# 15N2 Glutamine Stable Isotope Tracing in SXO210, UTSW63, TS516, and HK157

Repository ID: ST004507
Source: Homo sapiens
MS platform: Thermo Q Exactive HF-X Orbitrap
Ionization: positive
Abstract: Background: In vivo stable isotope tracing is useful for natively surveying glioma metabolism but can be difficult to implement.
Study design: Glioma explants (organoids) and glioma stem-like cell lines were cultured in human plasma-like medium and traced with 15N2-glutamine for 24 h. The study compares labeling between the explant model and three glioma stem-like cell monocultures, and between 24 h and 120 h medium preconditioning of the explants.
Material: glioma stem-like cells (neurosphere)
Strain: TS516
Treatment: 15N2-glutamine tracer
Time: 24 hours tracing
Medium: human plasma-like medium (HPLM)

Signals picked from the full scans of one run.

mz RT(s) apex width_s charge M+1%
811.600 116 6.7e4 16 - -
304.283 116 6.5e4 10 - -
414.320 116 6.5e4 25 - -
304.329 116 6.4e4 30 - -
452.276 116 5.1e4 11 - -
98.984 117 2.4e5 7 - -
187.143 117 1.7e5 8 - -
170.117 117 1.2e5 10 - -
303.172 117 5.8e4 8 - -
518.319 117 5.5e4 8 - -
209.125 117 5.5e4 5 - -
242.283 117 5.2e4 9 - -
384.222 117 4.7e4 6 - -
131.081 118 3.5e5 9 - -
153.063 118 1.7e5 7 - -
184.169 118 1.3e5 6 - -
301.211 118 8.3e4 5 - -
136.112 118 7.5e4 30 - -
105.042 118 7.1e4 12 - -
346.309 118 5.3e4 21 - -
231.169 120 3.6e5 6 - -
230.174 120 3.4e5 6 - -
252.156 120 2.2e5 6 - -
202.107 120 2.0e5 13 - -
214.143 120 1.4e5 6 - -
268.130 120 1.2e5 5 - -
353.351 120 9.2e4 25 - -
253.151 120 8.4e4 6 - -
276.268 120 7.9e4 20 - -
348.325 120 5.2e4 20 - -
124.086 121 3.2e5 6 - -
228.120 121 2.7e5 6 - -
127.061 121 8.5e4 9 - -
705.578 121 7.8e4 14 - -
159.112 121 5.2e4 8 - -
838.556 121 5.1e4 32 - -
402.356 122 2.8e5 19 1 32
430.387 122 2.6e5 31 1 37
312.325 122 1.9e5 35 - -
224.850 122 1.5e5 32 - -
183.988 122 1.5e5 7 - -
798.539 122 1.5e5 24 - -
186.123 122 1.1e5 9 - -
188.127 122 1.0e5 7 - -
244.094 122 8.1e4 7 - -
796.522 122 6.7e4 22 - -
156.102 122 4.3e4 7 - -
237.115 122 3.7e4 8 - -
325.320 123 4.0e5 42 - -
119.060 123 3.1e5 6 - -
113.071 123 2.6e5 6 - -
224.848 123 2.0e5 12 - -
304.307 123 1.9e5 32 - -
770.508 123 1.5e5 15 1 46
526.312 123 1.4e5 7 - -
226.190 123 1.0e5 146 - -
284.294 123 9.9e4 18 - -
125.071 123 9.4e4 15 - -
316.247 123 9.2e4 13 - -
741.526 123 8.8e4 13 - -
295.102 123 8.6e4 21 - -
341.304 123 8.4e4 31 - -
813.542 123 5.9e4 6 - -
173.132 123 5.3e4 10 - -
318.278 123 5.0e4 24 - -
524.296 123 5.0e4 15 - -
363.288 123 4.9e4 9 - -
77.582 123 4.5e4 16 - -
372.346 123 3.9e4 24 - -
256.299 123 3.5e4 27 - -
77.627 123 3.5e4 15 - -
97.039 124 2.0e5 5 - -
96.044 124 9.6e4 19 - -
424.280 124 8.5e4 27 - -
368.063 124 4.9e4 13 - -
382.043 124 4.6e4 21 - -
76.039 124 4.4e4 8 - -
200.127 124 4.0e4 6 - -
523.244 124 3.3e4 10 - -
170.128 125 3.3e5 98 - -
288.216 125 8.8e4 8 - -
217.154 125 8.8e4 6 - -
158.081 125 8.8e4 13 - -
128.070 125 6.9e4 25 - -
369.427 125 4.6e4 15 - -
250.177 125 4.2e4 13 - -
93.021 125 3.7e4 6 - -
209.012 127 1.0e5 129 - -
799.541 127 9.2e4 17 - -
228.231 127 4.8e4 9 - -
836.539 127 3.5e4 17 - -
115.050 129 6.8e4 14 - -
824.552 129 5.4e4 14 - -
431.084 129 4.6e4 24 - -
814.684 129 3.9e4 6 - -
354.335 129 3.5e4 22 - -
326.323 130 7.8e4 25 - -
780.587 130 3.3e4 37 - -
242.283 130 3.0e4 5 - -
813.617 130 3.0e4 17 - -
408.307 130 2.8e4 23 - -
355.069 131 6.0e4 21 - -
139.987 131 5.8e4 85 - -
146.081 131 5.1e4 23 - -
736.572 131 4.7e4 9 - -
124.039 131 4.5e4 19 - -
679.507 131 3.4e4 10 - -
817.576 131 3.4e4 12 - -
97.065 131 3.0e4 23 - -
105.070 131 2.8e4 12 - -
193.001 132 2.1e5 118 - -
104.992 132 7.6e4 7 - -
770.603 132 6.4e4 12 1 47
172.152 132 6.2e4 23 - -
304.200 132 6.1e4 21 - -
261.180 132 5.0e4 20 - -
369.121 132 4.6e4 21 - -
216.978 132 4.6e4 20 - -
286.273 132 2.4e4 7 - -
194.997 134 7.2e4 61 - -
128.953 134 4.2e4 21 - -
772.523 134 4.1e4 15 - -
213.159 134 4.0e4 40 - -
190.107 134 3.9e4 13 - -
229.198 134 3.9e4 9 - -
415.210 134 2.6e4 16 - -
144.065 134 2.3e4 9 - -
188.091 135 8.2e4 48 - -
165.990 135 4.0e4 22 - -
93.021 135 4.0e4 16 - -
285.093 135 3.6e4 24 - -
663.451 135 2.9e4 6 - -
172.132 135 2.6e4 23 - -
256.263 136 5.3e4 15 - -
115.094 136 4.4e4 30 - -
244.263 136 3.8e4 10 - -
352.320 136 3.7e4 12 - -
232.059 136 2.9e4 12 - -
192.138 136 2.5e4 9 - -
742.571 137 3.3e4 14 - -
109.076 137 3.3e4 6 - -
727.543 137 2.9e4 31 - -
318.299 137 2.5e4 14 - -
207.017 138 2.5e5 155 - -
271.015 138 4.1e4 50 - -
75.043 138 4.0e4 28 - -
690.504 138 3.7e4 13 - -
178.986 138 3.4e4 29 - -
145.097 138 3.0e4 27 - -
700.525 139 4.5e4 12 - -
132.076 139 3.9e4 8 - -
222.083 139 3.1e4 16 - -
237.115 139 3.0e4 7 - -
304.399 141 4.6e4 28 - -
118.065 141 4.2e4 22 - -
227.211 141 3.8e4 20 - -
129.102 141 3.1e4 10 - -
193.133 141 3.0e4 25 - -
304.289 142 6.6e4 12 - -
368.063 142 3.7e4 92 - -
126.970 142 3.5e4 48 - -
395.178 143 8.1e4 50 - -
229.198 143 3.1e4 32 - -
98.096 143 2.9e4 20 - -
173.132 143 2.8e4 12 - -
139.111 143 2.7e4 20 - -
169.001 143 2.6e4 18 - -
113.059 143 2.6e4 14 - -
286.309 144 8.1e4 39 - -
72.081 144 5.5e4 23 - -
121.101 144 2.7e4 32 - -
214.983 145 7.5e4 81 - -
198.148 146 7.2e4 41 - -
224.848 146 6.1e4 5 - -
349.182 146 3.9e4 34 - -
824.554 146 3.5e4 57 - -
768.586 146 3.0e4 8 - -
98.071 146 2.8e4 21 - -
181.993 146 2.8e4 33 - -
251.053 146 2.8e4 27 - -
100.039 146 2.5e4 15 - -
772.523 146 2.5e4 8 - -
141.983 146 2.5e4 22 - -
214.252 148 4.0e4 30 - -
75.067 148 3.6e4 28 - -
167.092 149 2.9e5 13 - -
238.141 149 3.1e4 15 - -
393.318 149 2.9e4 62 - -
139.123 149 2.4e4 8 - -
130.049 150 2.8e4 30 - -
172.975 150 2.7e4 15 - -
549.485 150 2.5e4 18 - -
194.084 150 2.4e4 13 - -
398.397 150 2.4e4 12 - -
365.206 150 2.4e4 8 - -
112.075 151 2.7e4 26 - -
130.086 152 1.8e5 16 - -
128.107 152 3.8e4 40 - -
242.283 152 2.6e4 16 - -
148.096 153 1.3e5 19 - -
